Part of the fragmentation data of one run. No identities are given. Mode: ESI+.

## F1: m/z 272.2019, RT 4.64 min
peak 130.065 I=2; peak 147.067 I=1; peak 158.063 I=2; peak 159.067 I=38; peak 160.072 I=6; peak 168.079 I=2; peak 172.075 I=17; peak 173.081 I=4; peak 175.063 I=3; peak 184.076 I=19; peak 185.082 I=10; peak 186.087 I=5; peak 188.068 I=1; peak 270.185 I=17; peak 272.202 I=100

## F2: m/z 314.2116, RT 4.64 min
peak 158.060 I=14; peak 159.068 I=32; peak 162.055 I=16; peak 172.075 I=33; peak 174.055 I=7; peak 175.062 I=23; peak 183.071 I=7; peak 184.077 I=14; peak 185.082 I=10; peak 186.087 I=8; peak 188.070 I=8; peak 196.076 I=7; peak 198.094 I=9; peak 212.109 I=8; peak 216.104 I=7; peak 296.200 I=7; peak 312.199 I=8; peak 314.212 I=100

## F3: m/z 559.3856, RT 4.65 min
peak 159.073 I=9; peak 160.077 I=6; peak 172.095 I=4; peak 189.076 I=4; peak 260.171 I=4; peak 269.217 I=4; peak 270.185 I=33; peak 271.193 I=11; peak 272.202 I=70; peak 273.202 I=16; peak 275.244 I=4; peak 286.211 I=4; peak 288.196 I=100; peak 289.203 I=8; peak 298.219 I=6; peak 299.220 I=6; peak 332.142 I=4; peak 409.152 I=4

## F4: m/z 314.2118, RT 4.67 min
peak 146.061 I=5; peak 158.063 I=7; peak 159.068 I=47; peak 160.073 I=8; peak 162.053 I=10; peak 172.076 I=28; peak 175.063 I=21; peak 176.068 I=6; peak 184.074 I=18; peak 185.078 I=7; peak 186.085 I=6; peak 188.070 I=8; peak 198.090 I=13; peak 210.089 I=8; peak 212.105 I=11; peak 216.100 I=9; peak 296.200 I=7; peak 314.211 I=100

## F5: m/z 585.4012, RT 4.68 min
peak 172.072 I=4; peak 172.126 I=4; peak 199.101 I=4; peak 257.212 I=3; peak 288.197 I=75; peak 289.204 I=9; peak 290.193 I=5; peak 296.205 I=5; peak 297.192 I=5; peak 298.216 I=100; peak 299.213 I=24; peak 300.199 I=22; peak 301.207 I=3; peak 302.337 I=3; peak 312.192 I=4; peak 378.309 I=4; peak 416.209 I=3; peak 437.928 I=3

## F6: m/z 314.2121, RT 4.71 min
peak 146.059 I=6; peak 158.059 I=12; peak 159.068 I=41; peak 160.073 I=16; peak 162.056 I=14; peak 172.076 I=22; peak 173.080 I=7; peak 175.062 I=19; peak 176.068 I=6; peak 183.068 I=8; peak 184.076 I=17; peak 186.090 I=7; peak 188.073 I=9; peak 196.077 I=5; peak 198.091 I=8; peak 216.101 I=7; peak 296.198 I=16; peak 314.212 I=100

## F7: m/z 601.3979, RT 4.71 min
peak 109.103 I=4; peak 159.069 I=5; peak 162.053 I=3; peak 163.053 I=3; peak 172.079 I=4; peak 210.086 I=3; peak 216.106 I=3; peak 217.101 I=3; peak 288.194 I=73; peak 289.198 I=16; peak 312.201 I=4; peak 314.212 I=100; peak 315.210 I=13; peak 316.218 I=4; peak 375.748 I=4; peak 390.053 I=4; peak 410.016 I=3; peak 416.846 I=3

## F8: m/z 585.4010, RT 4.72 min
peak 159.068 I=5; peak 162.053 I=9; peak 167.074 I=4; peak 172.062 I=3; peak 177.005 I=3; peak 184.070 I=5; peak 207.085 I=3; peak 286.178 I=2; peak 288.194 I=54; peak 289.205 I=4; peak 296.198 I=16; peak 298.220 I=100; peak 299.221 I=20; peak 300.198 I=10; peak 314.215 I=4; peak 315.229 I=3; peak 490.520 I=4; peak 492.371 I=3

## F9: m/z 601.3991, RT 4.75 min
peak 132.041 I=3; peak 159.073 I=5; peak 160.078 I=8; peak 162.053 I=6; peak 174.024 I=3; peak 216.098 I=4; peak 238.126 I=3; peak 286.179 I=5; peak 287.211 I=3; peak 288.196 I=82; peak 289.198 I=8; peak 296.195 I=5; peak 312.199 I=7; peak 313.199 I=4; peak 314.211 I=100; peak 315.215 I=16; peak 354.161 I=3; peak 418.436 I=4

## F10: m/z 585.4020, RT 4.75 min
peak 172.070 I=4; peak 185.014 I=4; peak 202.089 I=3; peak 240.167 I=3; peak 273.196 I=4; peak 286.209 I=7; peak 288.196 I=50; peak 289.195 I=7; peak 296.206 I=19; peak 297.194 I=3; peak 298.218 I=100; peak 299.222 I=24; peak 300.227 I=7; peak 310.168 I=3; peak 314.204 I=8; peak 440.306 I=4; peak 451.450 I=3; peak 520.251 I=4

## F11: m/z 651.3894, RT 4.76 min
peak 71.051 I=10; peak 95.079 I=6; peak 97.065 I=8; peak 111.043 I=9; peak 111.120 I=6; peak 119.089 I=5; peak 135.121 I=10; peak 147.065 I=7; peak 153.126 I=61; peak 154.132 I=7; peak 157.038 I=5; peak 171.063 I=5; peak 171.138 I=100; peak 189.151 I=7; peak 239.089 I=14; peak 275.112 I=7; peak 311.168 I=5; peak 341.289 I=5

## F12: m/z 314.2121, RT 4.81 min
peak 146.060 I=5; peak 158.058 I=6; peak 159.068 I=32; peak 160.074 I=7; peak 162.055 I=8; peak 172.077 I=16; peak 174.054 I=5; peak 175.062 I=18; peak 176.070 I=6; peak 183.066 I=5; peak 184.076 I=22; peak 185.082 I=7; peak 186.090 I=8; peak 188.071 I=10; peak 196.077 I=6; peak 198.091 I=7; peak 296.199 I=8; peak 314.212 I=100

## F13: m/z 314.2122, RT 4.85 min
peak 146.058 I=7; peak 158.061 I=8; peak 159.068 I=35; peak 160.074 I=7; peak 162.053 I=11; peak 172.075 I=19; peak 173.080 I=8; peak 174.055 I=7; peak 175.061 I=17; peak 176.067 I=7; peak 184.075 I=20; peak 185.081 I=13; peak 186.087 I=5; peak 188.072 I=12; peak 198.091 I=7; peak 296.202 I=5; peak 312.224 I=5; peak 314.212 I=100

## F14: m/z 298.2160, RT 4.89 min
peak 145.055 I=4; peak 159.068 I=31; peak 160.073 I=8; peak 168.078 I=4; peak 172.075 I=26; peak 173.084 I=9; peak 175.060 I=3; peak 183.064 I=5; peak 184.075 I=21; peak 185.083 I=10; peak 186.088 I=4; peak 188.070 I=3; peak 196.077 I=4; peak 197.081 I=2; peak 198.091 I=8; peak 210.091 I=5; peak 296.199 I=18; peak 298.216 I=100

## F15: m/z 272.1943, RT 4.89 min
peak 105.034 I=12; peak 129.062 I=18; peak 158.190 I=12; peak 159.068 I=71; peak 160.070 I=27; peak 172.079 I=12; peak 173.067 I=13; peak 174.066 I=17; peak 175.060 I=32; peak 184.075 I=35; peak 185.075 I=48; peak 186.086 I=28; peak 188.070 I=33; peak 196.073 I=11; peak 199.101 I=11; peak 213.099 I=15; peak 268.183 I=13; peak 270.185 I=100

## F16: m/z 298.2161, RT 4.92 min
peak 158.064 I=2; peak 159.068 I=29; peak 168.085 I=3; peak 172.076 I=18; peak 173.080 I=8; peak 183.069 I=4; peak 184.075 I=18; peak 185.087 I=10; peak 186.091 I=8; peak 188.063 I=2; peak 197.085 I=2; peak 198.093 I=2; peak 200.107 I=2; peak 210.092 I=3; peak 211.096 I=2; peak 212.112 I=2; peak 296.203 I=5; peak 298.217 I=100

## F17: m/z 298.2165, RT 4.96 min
peak 130.063 I=2; peak 158.064 I=3; peak 159.068 I=26; peak 160.074 I=4; peak 168.082 I=3; peak 172.075 I=25; peak 173.082 I=3; peak 177.038 I=2; peak 183.064 I=2; peak 184.076 I=29; peak 185.084 I=20; peak 186.086 I=4; peak 198.089 I=3; peak 199.091 I=2; peak 210.092 I=2; peak 212.114 I=2; peak 296.202 I=4; peak 298.217 I=100

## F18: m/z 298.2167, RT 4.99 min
peak 146.060 I=2; peak 158.060 I=2; peak 159.067 I=21; peak 160.070 I=4; peak 168.080 I=5; peak 170.066 I=2; peak 172.075 I=13; peak 173.082 I=3; peak 174.079 I=2; peak 183.068 I=2; peak 184.075 I=25; peak 185.082 I=17; peak 186.090 I=6; peak 198.088 I=3; peak 199.092 I=1; peak 210.089 I=3; peak 296.198 I=7; peak 298.217 I=100

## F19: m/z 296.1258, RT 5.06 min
peak 81.034 I=3; peak 88.024 I=4; peak 130.068 I=4; peak 143.073 I=3; peak 145.050 I=4; peak 159.069 I=37; peak 168.080 I=15; peak 171.077 I=4; peak 172.075 I=31; peak 173.088 I=3; peak 184.076 I=100; peak 185.083 I=48; peak 186.093 I=23; peak 196.072 I=4; peak 198.093 I=18; peak 199.097 I=6; peak 210.094 I=5; peak 212.114 I=4

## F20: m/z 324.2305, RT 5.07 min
peak 70.066 I=12; peak 146.028 I=29; peak 150.032 I=13; peak 159.068 I=64; peak 160.074 I=22; peak 172.075 I=49; peak 184.074 I=43; peak 185.077 I=16; peak 186.085 I=15; peak 190.036 I=31; peak 198.091 I=45; peak 199.097 I=20; peak 211.104 I=19; peak 262.090 I=15; peak 285.273 I=13; peak 314.934 I=13; peak 322.215 I=16; peak 324.235 I=100

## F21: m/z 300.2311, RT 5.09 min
peak 159.068 I=23; peak 160.072 I=5; peak 168.079 I=2; peak 172.076 I=11; peak 173.080 I=4; peak 175.062 I=1; peak 184.076 I=16; peak 185.083 I=13; peak 186.087 I=6; peak 187.088 I=2; peak 188.068 I=1; peak 198.090 I=2; peak 202.072 I=1; peak 298.218 I=50; peak 300.234 I=100

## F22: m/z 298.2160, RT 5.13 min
peak 146.054 I=2; peak 159.068 I=24; peak 160.070 I=4; peak 161.079 I=1; peak 168.081 I=11; peak 172.075 I=23; peak 173.082 I=5; peak 174.091 I=1; peak 175.060 I=1; peak 183.065 I=2; peak 184.076 I=34; peak 185.081 I=27; peak 186.088 I=8; peak 187.095 I=1; peak 198.091 I=4; peak 213.109 I=2; peak 228.139 I=2; peak 298.218 I=100

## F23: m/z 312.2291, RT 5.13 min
peak 146.063 I=19; peak 159.067 I=65; peak 160.074 I=15; peak 162.055 I=26; peak 172.077 I=45; peak 174.056 I=23; peak 175.062 I=59; peak 176.066 I=20; peak 183.067 I=14; peak 184.075 I=39; peak 185.080 I=16; peak 188.070 I=38; peak 198.091 I=38; peak 202.091 I=14; peak 245.109 I=13; peak 263.116 I=13; peak 310.217 I=15; peak 312.231 I=100

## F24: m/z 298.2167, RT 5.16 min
peak 145.049 I=1; peak 158.062 I=1; peak 159.068 I=25; peak 160.070 I=1; peak 168.080 I=7; peak 169.085 I=1; peak 172.076 I=14; peak 173.083 I=4; peak 184.077 I=31; peak 185.084 I=21; peak 186.092 I=7; peak 187.094 I=2; peak 198.091 I=4; peak 199.094 I=1; peak 214.122 I=1; peak 298.218 I=100

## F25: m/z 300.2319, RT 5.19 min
peak 159.068 I=20; peak 160.072 I=2; peak 168.080 I=1; peak 172.076 I=13; peak 173.081 I=2; peak 184.076 I=10; peak 185.084 I=8; peak 186.089 I=3; peak 198.092 I=1; peak 199.094 I=1; peak 214.126 I=1; peak 298.218 I=31; peak 300.235 I=100

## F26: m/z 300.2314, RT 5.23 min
peak 112.046 I=1; peak 146.061 I=2; peak 158.054 I=1; peak 159.068 I=22; peak 160.073 I=6; peak 161.073 I=1; peak 168.088 I=1; peak 172.076 I=18; peak 173.081 I=5; peak 174.087 I=1; peak 175.064 I=1; peak 184.077 I=11; peak 185.081 I=2; peak 186.090 I=5; peak 209.007 I=1; peak 228.152 I=1; peak 298.216 I=18; peak 300.233 I=100

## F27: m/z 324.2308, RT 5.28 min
peak 146.031 I=12; peak 159.070 I=19; peak 160.023 I=15; peak 160.076 I=9; peak 172.074 I=96; peak 173.079 I=18; peak 183.071 I=21; peak 184.072 I=44; peak 185.082 I=16; peak 186.091 I=18; peak 190.029 I=12; peak 197.074 I=11; peak 198.089 I=47; peak 199.107 I=12; peak 200.119 I=21; peak 210.087 I=9; peak 212.105 I=20; peak 324.230 I=100

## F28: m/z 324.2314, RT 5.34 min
peak 158.056 I=3; peak 159.068 I=15; peak 160.073 I=3; peak 168.078 I=2; peak 172.074 I=47; peak 173.084 I=12; peak 183.068 I=5; peak 184.072 I=19; peak 185.083 I=20; peak 186.091 I=9; peak 190.029 I=4; peak 198.092 I=20; peak 199.097 I=5; peak 200.099 I=3; peak 210.090 I=3; peak 225.109 I=2; peak 226.125 I=2; peak 324.233 I=100

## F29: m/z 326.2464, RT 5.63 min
peak 99.028 I=9; peak 138.018 I=11; peak 146.031 I=11; peak 158.053 I=10; peak 159.068 I=39; peak 172.064 I=16; peak 180.054 I=11; peak 184.074 I=49; peak 185.083 I=44; peak 186.087 I=27; peak 190.030 I=19; peak 191.039 I=12; peak 198.092 I=38; peak 199.101 I=11; peak 215.132 I=10; peak 240.156 I=10; peak 324.223 I=12; peak 326.251 I=100

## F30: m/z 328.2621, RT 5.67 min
peak 146.054 I=4; peak 146.972 I=3; peak 159.066 I=11; peak 160.071 I=9; peak 172.074 I=17; peak 173.080 I=7; peak 175.051 I=5; peak 183.051 I=3; peak 184.072 I=23; peak 221.110 I=4; peak 226.085 I=4; peak 245.110 I=4; peak 284.197 I=4; peak 285.273 I=4; peak 325.231 I=4; peak 326.246 I=62; peak 326.378 I=4; peak 328.265 I=100

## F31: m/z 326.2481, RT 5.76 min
peak 153.117 I=5; peak 159.072 I=6; peak 165.151 I=5; peak 168.108 I=6; peak 170.086 I=5; peak 172.063 I=6; peak 174.083 I=5; peak 184.077 I=10; peak 185.087 I=11; peak 186.087 I=4; peak 190.026 I=13; peak 198.090 I=6; peak 208.077 I=4; peak 226.124 I=5; peak 245.101 I=6; peak 272.996 I=6; peak 279.138 I=4; peak 326.245 I=100

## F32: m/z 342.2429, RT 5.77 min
peak 81.072 I=10; peak 132.041 I=12; peak 146.046 I=10; peak 158.062 I=9; peak 159.066 I=11; peak 160.072 I=11; peak 162.062 I=8; peak 175.068 I=10; peak 184.075 I=18; peak 185.083 I=7; peak 188.077 I=11; peak 198.092 I=13; peak 210.965 I=10; peak 324.228 I=10; peak 340.242 I=21; peak 340.342 I=5; peak 342.239 I=100

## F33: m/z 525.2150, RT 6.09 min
peak 172.070 I=4; peak 214.124 I=5; peak 245.161 I=5; peak 288.199 I=7; peak 375.167 I=5; peak 376.131 I=5; peak 377.170 I=5; peak 379.936 I=7; peak 393.144 I=6; peak 406.128 I=7; peak 413.172 I=5; peak 451.193 I=5; peak 452.175 I=5; peak 470.264 I=5; peak 496.181 I=11; peak 497.220 I=7; peak 510.022 I=6; peak 525.219 I=100

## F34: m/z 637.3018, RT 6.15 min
peak 148.126 I=6; peak 175.026 I=8; peak 189.164 I=6; peak 239.056 I=9; peak 316.226 I=6; peak 337.027 I=37; peak 338.035 I=6; peak 351.181 I=7; peak 377.208 I=6; peak 393.089 I=24; peak 469.116 I=6; peak 512.676 I=12; peak 525.184 I=22; peak 526.182 I=11; peak 581.241 I=100; peak 582.251 I=15; peak 583.253 I=11; peak 611.534 I=9

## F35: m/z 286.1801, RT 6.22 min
peak 95.072 I=5; peak 146.058 I=8; peak 147.066 I=18; peak 160.064 I=5; peak 172.087 I=4; peak 173.075 I=5; peak 174.056 I=9; peak 175.059 I=38; peak 176.065 I=8; peak 179.063 I=6; peak 185.080 I=5; peak 186.053 I=54; peak 187.057 I=5; peak 188.067 I=21; peak 200.074 I=8; peak 201.073 I=7; peak 202.084 I=5; peak 286.181 I=100

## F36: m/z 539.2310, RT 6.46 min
peak 247.245 I=3; peak 257.245 I=3; peak 258.256 I=2; peak 265.264 I=4; peak 266.255 I=4; peak 280.172 I=2; peak 283.269 I=3; peak 284.273 I=2; peak 313.221 I=2; peak 340.321 I=12; peak 341.326 I=2; peak 342.137 I=3; peak 496.290 I=8; peak 497.302 I=4; peak 510.192 I=16; peak 511.196 I=14; peak 512.203 I=4; peak 539.234 I=100

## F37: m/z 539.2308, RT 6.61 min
peak 83.060 I=6; peak 158.094 I=5; peak 207.149 I=4; peak 221.110 I=4; peak 230.206 I=6; peak 252.156 I=6; peak 268.162 I=4; peak 286.167 I=4; peak 287.182 I=7; peak 325.139 I=5; peak 355.132 I=4; peak 389.172 I=4; peak 411.178 I=6; peak 497.390 I=9; peak 510.184 I=23; peak 511.189 I=10; peak 537.325 I=5; peak 539.232 I=100

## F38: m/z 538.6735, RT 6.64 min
peak 167.032 I=25; peak 234.179 I=39; peak 249.159 I=24; peak 254.144 I=23; peak 260.158 I=24; peak 284.161 I=29; peak 286.173 I=23; peak 308.341 I=21; peak 340.312 I=21; peak 387.238 I=25; peak 389.160 I=25; peak 408.237 I=26; peak 457.319 I=21; peak 498.400 I=25; peak 501.051 I=25; peak 510.185 I=82; peak 511.202 I=100; peak 513.223 I=22

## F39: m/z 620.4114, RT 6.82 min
peak 85.100 I=6; peak 89.061 I=7; peak 203.151 I=5; peak 233.176 I=5; peak 246.140 I=6; peak 260.165 I=8; peak 272.196 I=5; peak 288.188 I=5; peak 432.252 I=6; peak 486.337 I=4; peak 523.280 I=5; peak 546.377 I=4; peak 592.190 I=8; peak 616.556 I=7; peak 620.410 I=100

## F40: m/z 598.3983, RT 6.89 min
peak 144.073 I=10; peak 146.062 I=13; peak 172.070 I=8; peak 175.065 I=27; peak 214.124 I=10; peak 271.208 I=9; peak 272.206 I=9; peak 286.189 I=21; peak 288.187 I=18; peak 313.094 I=10; peak 314.217 I=16; peak 315.195 I=9; peak 340.294 I=9; peak 344.263 I=9; peak 451.342 I=9; peak 581.381 I=10; peak 596.294 I=67; peak 598.399 I=100

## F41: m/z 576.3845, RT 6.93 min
peak 208.114 I=4; peak 243.975 I=6; peak 260.165 I=4; peak 288.193 I=6; peak 293.296 I=6; peak 301.098 I=3; peak 341.124 I=3; peak 375.106 I=4; peak 376.193 I=4; peak 419.231 I=5; peak 423.248 I=5; peak 435.278 I=3; peak 439.223 I=3; peak 445.192 I=4; peak 477.243 I=5; peak 538.352 I=4; peak 574.517 I=4; peak 576.387 I=100

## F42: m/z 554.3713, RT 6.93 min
peak 183.094 I=12; peak 203.051 I=8; peak 283.275 I=10; peak 288.188 I=9; peak 296.218 I=8; peak 298.350 I=7; peak 299.327 I=11; peak 340.328 I=26; peak 340.865 I=8; peak 343.199 I=9; peak 422.448 I=8; peak 451.098 I=10; peak 514.307 I=7; peak 534.817 I=10; peak 535.510 I=7; peak 551.626 I=18; peak 552.637 I=7; peak 554.378 I=100

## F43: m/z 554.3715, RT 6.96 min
peak 133.083 I=6; peak 185.074 I=6; peak 216.115 I=5; peak 258.132 I=6; peak 270.183 I=8; peak 271.165 I=5; peak 273.206 I=6; peak 275.116 I=5; peak 288.198 I=6; peak 321.220 I=5; peak 327.114 I=12; peak 412.769 I=5; peak 439.246 I=8; peak 439.382 I=5; peak 550.615 I=6; peak 551.358 I=6; peak 551.624 I=19; peak 554.374 I=100

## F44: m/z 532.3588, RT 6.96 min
peak 177.064 I=9; peak 222.154 I=8; peak 233.153 I=8; peak 241.194 I=11; peak 245.220 I=10; peak 293.142 I=8; peak 296.250 I=7; peak 347.142 I=11; peak 367.197 I=8; peak 372.221 I=11; peak 429.274 I=9; peak 457.400 I=7; peak 516.404 I=13; peak 529.388 I=5; peak 530.453 I=12; peak 532.355 I=100

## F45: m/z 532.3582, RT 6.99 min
peak 89.055 I=6; peak 190.041 I=7; peak 191.053 I=5; peak 243.168 I=10; peak 261.193 I=7; peak 263.195 I=9; peak 270.190 I=5; peak 272.195 I=7; peak 283.886 I=5; peak 296.359 I=8; peak 382.236 I=5; peak 417.379 I=5; peak 420.222 I=7; peak 446.384 I=7; peak 513.322 I=5; peak 529.403 I=7; peak 530.343 I=10; peak 532.358 I=100

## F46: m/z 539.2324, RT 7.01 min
peak 149.128 I=7; peak 192.041 I=8; peak 258.152 I=17; peak 260.168 I=31; peak 261.172 I=6; peak 270.190 I=15; peak 272.169 I=7; peak 286.186 I=17; peak 298.206 I=6; peak 307.222 I=6; peak 496.182 I=7; peak 500.265 I=7; peak 510.186 I=6; peak 511.207 I=11; peak 512.182 I=6; peak 536.305 I=7; peak 537.394 I=42; peak 539.231 I=100

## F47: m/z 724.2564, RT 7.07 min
peak 241.200 I=4; peak 279.104 I=5; peak 359.046 I=7; peak 399.082 I=7; peak 415.104 I=6; peak 417.098 I=3; peak 433.123 I=3; peak 627.160 I=5; peak 629.158 I=3; peak 667.208 I=16; peak 668.212 I=4; peak 669.198 I=7; peak 683.234 I=100; peak 684.239 I=23; peak 685.232 I=32; peak 685.434 I=30; peak 686.234 I=7; peak 686.444 I=11

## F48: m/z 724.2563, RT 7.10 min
peak 333.036 I=6; peak 359.055 I=6; peak 399.087 I=6; peak 415.118 I=9; peak 417.105 I=3; peak 433.125 I=7; peak 627.180 I=3; peak 667.203 I=13; peak 668.211 I=6; peak 669.200 I=6; peak 683.238 I=100; peak 684.245 I=30; peak 685.235 I=36; peak 685.440 I=77; peak 686.236 I=11; peak 686.443 I=25; peak 687.226 I=3; peak 701.242 I=3

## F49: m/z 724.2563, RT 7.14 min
peak 667.198 I=3; peak 683.234 I=16; peak 684.242 I=6; peak 685.234 I=8; peak 685.440 I=100; peak 686.442 I=26; peak 687.438 I=2

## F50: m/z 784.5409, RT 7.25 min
peak 118.131 I=5; peak 122.097 I=100; peak 123.097 I=27; peak 124.089 I=10; peak 286.039 I=3; peak 327.189 I=4; peak 384.135 I=3; peak 385.247 I=3; peak 401.198 I=3; peak 439.197 I=5; peak 495.275 I=4; peak 496.280 I=5; peak 537.385 I=3; peak 551.328 I=3; peak 552.329 I=3; peak 607.396 I=4; peak 663.440 I=2; peak 781.505 I=3

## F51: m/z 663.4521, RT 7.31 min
peak 307.114 I=2; peak 327.080 I=12; peak 328.085 I=5; peak 383.139 I=43; peak 384.148 I=6; peak 439.201 I=59; peak 440.202 I=18; peak 495.266 I=100; peak 496.266 I=27; peak 497.272 I=6; peak 498.329 I=2; peak 551.327 I=63; peak 552.331 I=22; peak 553.346 I=4; peak 607.389 I=38; peak 608.392 I=10; peak 609.395 I=3; peak 663.450 I=6

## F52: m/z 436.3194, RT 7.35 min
peak 337.203 I=3; peak 365.226 I=3; peak 380.253 I=13; peak 420.292 I=6; peak 433.219 I=3; peak 436.322 I=100

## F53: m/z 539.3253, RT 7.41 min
peak 235.057 I=5; peak 244.124 I=5; peak 286.177 I=7; peak 309.259 I=4; peak 339.231 I=4; peak 385.152 I=4; peak 440.346 I=4; peak 441.213 I=10; peak 441.376 I=5; peak 496.293 I=7; peak 497.281 I=100; peak 497.806 I=5; peak 498.280 I=30; peak 499.281 I=14; peak 510.184 I=10; peak 511.239 I=6; peak 517.314 I=5; peak 537.393 I=12

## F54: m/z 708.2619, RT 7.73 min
peak 299.025 I=7; peak 301.024 I=5; peak 315.049 I=4; peak 317.038 I=5; peak 333.060 I=8; peak 335.049 I=7; peak 383.078 I=10; peak 385.079 I=7; peak 433.118 I=5; peak 435.122 I=9; peak 611.163 I=5; peak 651.207 I=21; peak 653.206 I=6; peak 654.209 I=4; peak 667.238 I=100; peak 668.238 I=41; peak 669.233 I=68; peak 670.231 I=12

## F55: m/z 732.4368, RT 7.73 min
peak 191.139 I=7; peak 198.090 I=8; peak 240.138 I=5; peak 258.150 I=13; peak 259.149 I=6; peak 338.108 I=10; peak 370.125 I=5; peak 372.098 I=6; peak 426.182 I=12; peak 452.188 I=8; peak 470.206 I=7; peak 510.269 I=9; peak 526.270 I=62; peak 527.276 I=10; peak 602.312 I=6; peak 676.381 I=7; peak 677.387 I=7; peak 732.436 I=100

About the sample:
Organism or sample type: Pseudomonas aeruginosa
Mass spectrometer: microTOF LC
Strain: PA14
Genotype: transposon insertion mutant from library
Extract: ethyl acetate/methanol
Dataset: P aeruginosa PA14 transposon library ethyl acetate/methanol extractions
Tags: proteomics
